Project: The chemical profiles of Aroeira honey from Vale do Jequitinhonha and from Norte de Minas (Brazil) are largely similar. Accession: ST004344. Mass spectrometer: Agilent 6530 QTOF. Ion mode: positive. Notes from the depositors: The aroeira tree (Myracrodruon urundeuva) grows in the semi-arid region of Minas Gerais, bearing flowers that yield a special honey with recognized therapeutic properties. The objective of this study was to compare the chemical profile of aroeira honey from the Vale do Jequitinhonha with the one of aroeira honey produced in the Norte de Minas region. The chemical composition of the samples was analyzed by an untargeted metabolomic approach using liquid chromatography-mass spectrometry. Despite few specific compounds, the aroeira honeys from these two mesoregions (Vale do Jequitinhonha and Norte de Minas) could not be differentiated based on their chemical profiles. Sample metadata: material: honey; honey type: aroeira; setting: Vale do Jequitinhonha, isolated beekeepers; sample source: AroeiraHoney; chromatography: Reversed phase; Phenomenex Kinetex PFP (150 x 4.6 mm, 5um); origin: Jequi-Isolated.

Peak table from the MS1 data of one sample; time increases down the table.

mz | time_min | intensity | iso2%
153.089 | 11.78 | 1.0e3 | -
473.827 | 11.78 | 9.9e2 | -
271.113 | 11.78 | 9.1e2 | -
469.154 | 11.79 | 3.3e3 | -
495.097 | 11.79 | 2.9e3 | -
363.120 | 11.79 | 2.8e3 | -
217.052 | 11.79 | 2.6e3 | -
232.028 | 11.79 | 2.6e3 | -
379.108 | 11.79 | 2.5e3 | -
211.086 | 11.79 | 2.5e3 | -
288.978 | 11.79 | 2.1e3 | -
235.061 | 11.79 | 1.7e3 | -
218.048 | 11.79 | 1.6e3 | -
368.095 | 11.79 | 1.6e3 | -
311.109 | 11.79 | 1.6e3 | -
248.959 | 11.79 | 1.3e3 | -
453.181 | 11.79 | 1.3e3 | -
354.176 | 11.79 | 1.2e3 | -
505.210 | 11.79 | 8.9e2 | -
241.116 | 11.79 | 8.8e2 | -
321.126 | 11.80 | 3.0e3 | -
445.796 | 11.80 | 2.6e3 | -
262.238 | 11.80 | 2.6e3 | -
175.024 | 11.80 | 2.2e3 | -
237.111 | 11.80 | 2.2e3 | -
194.973 | 11.80 | 2.1e3 | -
365.028 | 11.80 | 1.9e3 | -
194.992 | 11.80 | 1.7e3 | -
312.121 | 11.80 | 1.3e3 | -
361.217 | 11.80 | 1.2e3 | -
162.112 | 11.80 | 1.2e3 | -
221.117 | 11.80 | 1.1e3 | -
305.068 | 11.80 | 1.1e3 | -
685.361 | 11.80 | 1.1e3 | -
259.090 | 11.80 | 1.1e3 | -
123.046 | 11.80 | 1.0e3 | -
263.239 | 11.80 | 9.5e2 | -
442.172 | 11.80 | 9.2e2 | -
289.099 | 11.81 | 2.9e3 | -
111.044 | 11.81 | 2.9e3 | -
